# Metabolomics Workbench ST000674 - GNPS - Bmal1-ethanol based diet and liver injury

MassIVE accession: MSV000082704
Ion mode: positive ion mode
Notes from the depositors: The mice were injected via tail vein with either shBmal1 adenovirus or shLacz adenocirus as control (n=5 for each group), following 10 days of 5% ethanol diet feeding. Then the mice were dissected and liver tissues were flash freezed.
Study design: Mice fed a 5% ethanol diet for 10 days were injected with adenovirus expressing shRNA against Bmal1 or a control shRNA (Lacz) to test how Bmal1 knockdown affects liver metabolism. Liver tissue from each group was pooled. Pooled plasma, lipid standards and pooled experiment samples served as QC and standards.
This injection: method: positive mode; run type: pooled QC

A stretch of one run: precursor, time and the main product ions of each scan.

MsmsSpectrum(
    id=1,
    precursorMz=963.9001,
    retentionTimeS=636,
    mzs=[102.130,103.129,116.142,578.513,881.751,928.754,928.818,945.891,946.811,963.902],
    intensities=[16,6,9,3,51,3,3,3,4,100]
)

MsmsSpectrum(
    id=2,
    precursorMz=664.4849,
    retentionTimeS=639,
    mzs=[116.158,149.131,243.202,369.355,496.253,551.339,608.393,629.516,646.547,647.519],
    intensities=[4,5,3,100,22,5,11,19,8,8]
)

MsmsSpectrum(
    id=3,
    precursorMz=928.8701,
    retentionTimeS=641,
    mzs=[577.518,599.503,601.518,603.534,605.549,627.534,629.549,631.565,655.564,911.804],
    intensities=[13,23,23,26,63,73,100,50,26,53]
)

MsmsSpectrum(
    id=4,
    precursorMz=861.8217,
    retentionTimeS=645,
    mzs=[562.526,563.542,564.540,577.516,579.529,587.538,588.538,602.514,605.548,844.773],
    intensities=[63,47,100,88,97,47,96,21,93,34]
)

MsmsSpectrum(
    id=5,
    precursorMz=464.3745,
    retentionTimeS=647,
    mzs=[74.098,88.114,88.123,102.127,223.067,447.109,464.368],
    intensities=[100,12,4,12,10,14,23]
)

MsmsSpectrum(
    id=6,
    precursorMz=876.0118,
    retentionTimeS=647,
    mzs=[575.502,576.504,577.523,578.522,601.518,602.525,602.621,858.738,858.767,858.873],
    intensities=[50,79,30,67,43,100,9,11,13,9]
)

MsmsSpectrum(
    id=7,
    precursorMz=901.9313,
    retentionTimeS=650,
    mzs=[600.505,601.520,602.523,602.620,604.525,604.552,786.601,884.763,884.788,884.866],
    intensities=[20,58,100,100,39,31,53,36,15,30]
)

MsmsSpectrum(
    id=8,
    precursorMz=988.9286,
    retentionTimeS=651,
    mzs=[88.114,102.128,641.577,643.590,643.611,667.640,872.789,907.523,953.800,988.925],
    intensities=[4,13,1,4,3,1,2,1,1,100]
)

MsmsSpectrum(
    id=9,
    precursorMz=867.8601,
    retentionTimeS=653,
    mzs=[579.534,580.537],
    intensities=[63,100]
)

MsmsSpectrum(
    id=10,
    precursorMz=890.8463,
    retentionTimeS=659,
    mzs=[577.518,590.554,591.548,592.576,593.577,603.531,605.547,606.554,608.571,873.815],
    intensities=[41,46,100,36,62,37,51,69,36,39]
)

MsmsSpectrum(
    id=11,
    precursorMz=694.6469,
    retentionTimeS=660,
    mzs=[369.351,397.384,407.254,579.534,694.650],
    intensities=[47,7,2,100,22]
)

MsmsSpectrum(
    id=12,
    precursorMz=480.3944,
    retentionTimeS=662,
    mzs=[88.113,89.115,90.123,177.094,344.944,372.969,393.271,445.375,463.108,480.394],
    intensities=[93,35,5,3,3,25,3,4,2,100]
)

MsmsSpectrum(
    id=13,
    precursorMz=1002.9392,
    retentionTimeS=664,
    mzs=[88.113,901.827,925.788,943.801,961.818,999.679,1002.935],
    intensities=[11,1,1,3,2,1,100]
)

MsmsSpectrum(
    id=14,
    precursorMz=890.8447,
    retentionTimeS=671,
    mzs=[575.502,589.554,591.571,593.587,603.532,617.585,619.605,645.618,873.828,890.847],
    intensities=[9,15,69,43,9,45,8,6,11,100]
)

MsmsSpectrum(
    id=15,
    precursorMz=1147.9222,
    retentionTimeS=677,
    mzs=[453.332,468.357,615.472,631.470,685.551,701.542,703.564,979.809,1076.830,1147.923],
    intensities=[1,9,2,10,3,10,12,26,2,100]
)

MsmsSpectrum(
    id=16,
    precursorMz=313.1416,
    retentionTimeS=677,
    mzs=[91.055,105.028,149.025,192.941,205.089,226.992,253.002,269.030,269.040,313.139],
    intensities=[59,4,100,4,22,7,4,12,8,25]
)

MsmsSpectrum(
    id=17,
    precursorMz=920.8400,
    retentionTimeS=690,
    mzs=[367.336,369.353,621.562,623.575,647.577,920.842],
    intensities=[3,7,2,100,20,88]
)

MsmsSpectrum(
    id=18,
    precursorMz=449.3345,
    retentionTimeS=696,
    mzs=[59.063,88.115,89.119,284.988,367.245,371.991,407.179,414.288,431.973,449.341],
    intensities=[48,4,2,2,3,3,3,2,2,100]
)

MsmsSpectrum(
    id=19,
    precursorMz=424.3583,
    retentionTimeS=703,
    mzs=[88.113,89.061,133.085,177.110,195.125,239.148,337.215,389.276,407.337,424.364],
    intensities=[5,13,21,5,3,100,3,4,42,93]
)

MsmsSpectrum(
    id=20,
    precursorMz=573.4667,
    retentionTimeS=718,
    mzs=[59.064,88.114,252.981,573.461],
    intensities=[16,1,1,100]
)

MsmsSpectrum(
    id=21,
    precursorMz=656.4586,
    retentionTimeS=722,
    mzs=[281.013,309.047,337.076,439.367,549.284,579.338,591.374,621.418,639.430,656.457],
    intensities=[22,76,13,8,22,21,100,40,23,87]
)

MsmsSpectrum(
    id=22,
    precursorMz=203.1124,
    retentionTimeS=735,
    mzs=[56.966,60.049,82.999,101.008,101.951,102.092,102.128,143.055,203.115],
    intensities=[8,25,70,73,17,100,24,74,14]
)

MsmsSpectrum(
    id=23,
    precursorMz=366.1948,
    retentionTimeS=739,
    mzs=[88.113,201.046,261.993,263.019,279.093,296.911],
    intensities=[49,13,2,4,100,2]
)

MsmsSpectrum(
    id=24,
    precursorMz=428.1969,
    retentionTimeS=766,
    mzs=[88.113,102.129,116.142,338.854,345.988,356.870,367.953,367.976,368.001,428.196],
    intensities=[73,100,10,14,9,13,7,7,6,52]
)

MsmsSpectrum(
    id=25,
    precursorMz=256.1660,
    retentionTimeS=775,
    mzs=[59.052,105.034,113.951,127.086,154.978,163.075,195.954,214.154,239.141,256.169],
    intensities=[8,31,23,22,40,73,46,9,100,38]
)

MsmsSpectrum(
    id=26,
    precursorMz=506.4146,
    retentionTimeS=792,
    mzs=[88.114,116.144,506.417],
    intensities=[20,100,28]
)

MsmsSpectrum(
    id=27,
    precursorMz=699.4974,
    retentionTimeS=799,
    mzs=[120.965,429.239,447.245,579.533,601.515,639.153,699.492],
    intensities=[1,1,1,20,26,1,100]
)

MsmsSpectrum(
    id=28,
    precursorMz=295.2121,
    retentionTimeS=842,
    mzs=[113.951,161.097,162.100,199.032,204.111,221.115,222.121,235.172,278.183,295.214],
    intensities=[20,23,23,22,29,35,33,35,21,100]
)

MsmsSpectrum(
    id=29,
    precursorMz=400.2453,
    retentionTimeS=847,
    mzs=[74.098,88.113,271.157,339.974,383.222,383.274,400.248],
    intensities=[7,100,3,5,2,3,52]
)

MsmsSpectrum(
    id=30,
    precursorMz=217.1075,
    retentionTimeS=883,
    mzs=[54.989,98.976,115.961,116.143,156.936,157.018,158.012,173.082,175.987,217.106],
    intensities=[7,97,5,4,4,26,61,4,16,100]
)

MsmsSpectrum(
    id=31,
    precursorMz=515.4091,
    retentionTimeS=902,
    mzs=[88.113,116.142,125.105,143.015,329.211,413.271,414.270,437.210,455.222,515.413],
    intensities=[9,3,4,16,23,8,8,28,52,100]
)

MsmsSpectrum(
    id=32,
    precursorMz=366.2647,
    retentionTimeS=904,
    mzs=[88.113,201.047,279.094,331.254,349.262,366.266],
    intensities=[62,12,100,4,3,18]
)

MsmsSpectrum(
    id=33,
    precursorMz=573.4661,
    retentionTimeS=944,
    mzs=[59.064,372.232,513.184,573.467],
    intensities=[24,1,2,100]
)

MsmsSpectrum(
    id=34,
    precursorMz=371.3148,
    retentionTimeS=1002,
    mzs=[59.064,88.114,102.128,129.053,161.022,233.060,266.990,311.010,354.181,354.379],
    intensities=[100,33,12,28,12,11,21,11,8,12]
)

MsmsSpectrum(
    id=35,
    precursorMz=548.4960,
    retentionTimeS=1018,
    mzs=[107.050,149.060,163.112,167.071,205.122,419.352,475.415,489.252,531.477,548.503],
    intensities=[18,41,7,21,4,81,100,4,17,82]
)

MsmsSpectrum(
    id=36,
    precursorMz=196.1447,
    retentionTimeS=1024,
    mzs=[69.963,71.941,73.031,81.072,112.051,113.951,131.962,154.099,154.977,196.144],
    intensities=[15,10,3,3,13,100,3,13,90,47]
)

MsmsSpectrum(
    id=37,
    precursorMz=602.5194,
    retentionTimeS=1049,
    mzs=[88.114,133.085,415.252,416.258,417.263,525.222,537.253,555.266,585.440],
    intensities=[100,2,3,9,13,8,4,4,5]
)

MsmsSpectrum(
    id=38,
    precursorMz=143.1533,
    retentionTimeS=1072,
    mzs=[59.063,60.046,60.082,71.052,82.999,83.049,84.082,101.108,102.093,143.154],
    intensities=[13,1,1,1,1,2,7,15,3,100]
)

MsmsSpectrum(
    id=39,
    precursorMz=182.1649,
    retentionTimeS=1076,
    mzs=[84.083,99.092,101.105,105.046,119.061,136.082,140.079,164.073,164.086,182.167],
    intensities=[25,9,15,10,10,11,11,12,44,100]
)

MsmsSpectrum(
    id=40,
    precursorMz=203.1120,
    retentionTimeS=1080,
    mzs=[82.999,101.008,125.015,128.962,142.938,143.020,143.038,143.055,186.112,203.110],
    intensities=[100,78,9,6,19,25,11,66,7,25]
)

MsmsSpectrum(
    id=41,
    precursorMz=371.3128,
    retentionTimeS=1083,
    mzs=[59.063,88.111,111.042,123.079,129.055,157.090,204.979,267.000,267.029,353.210],
    intensities=[100,11,10,14,24,20,23,16,11,79]
)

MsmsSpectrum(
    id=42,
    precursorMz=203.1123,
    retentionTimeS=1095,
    mzs=[82.998,101.009,101.979,119.024,128.956,143.016,143.037,143.053,143.064,203.109],
    intensities=[100,56,11,2,4,28,10,49,14,20]
)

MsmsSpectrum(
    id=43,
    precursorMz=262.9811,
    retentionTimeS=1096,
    mzs=[82.997,101.009,101.950,104.993,143.019,143.055,203.041,203.076,203.113,262.979],
    intensities=[24,41,8,23,25,44,8,33,55,100]
)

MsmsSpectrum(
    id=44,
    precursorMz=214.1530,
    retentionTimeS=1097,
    mzs=[85.037,85.044,113.033,127.088,131.082,155.084,197.090,197.122,197.135,214.155],
    intensities=[7,10,31,26,14,39,10,57,20,100]
)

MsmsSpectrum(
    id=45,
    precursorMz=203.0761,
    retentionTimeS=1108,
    mzs=[82.999,83.034,101.008,111.010,143.019,143.055,143.080,161.067,161.968,203.078],
    intensities=[100,5,62,7,11,67,3,7,4,8]
)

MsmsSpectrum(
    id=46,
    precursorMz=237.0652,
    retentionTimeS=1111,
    mzs=[54.987,98.976,99.015,158.996,159.033,177.012,195.092,219.019,219.049,219.090],
    intensities=[5,100,14,40,46,4,3,4,14,9]
)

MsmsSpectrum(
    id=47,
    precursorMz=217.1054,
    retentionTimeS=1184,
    mzs=[54.992,97.993,98.976,114.946,157.015,157.053,157.974,158.013,175.979,217.107],
    intensities=[7,5,100,3,39,5,4,24,6,66]
)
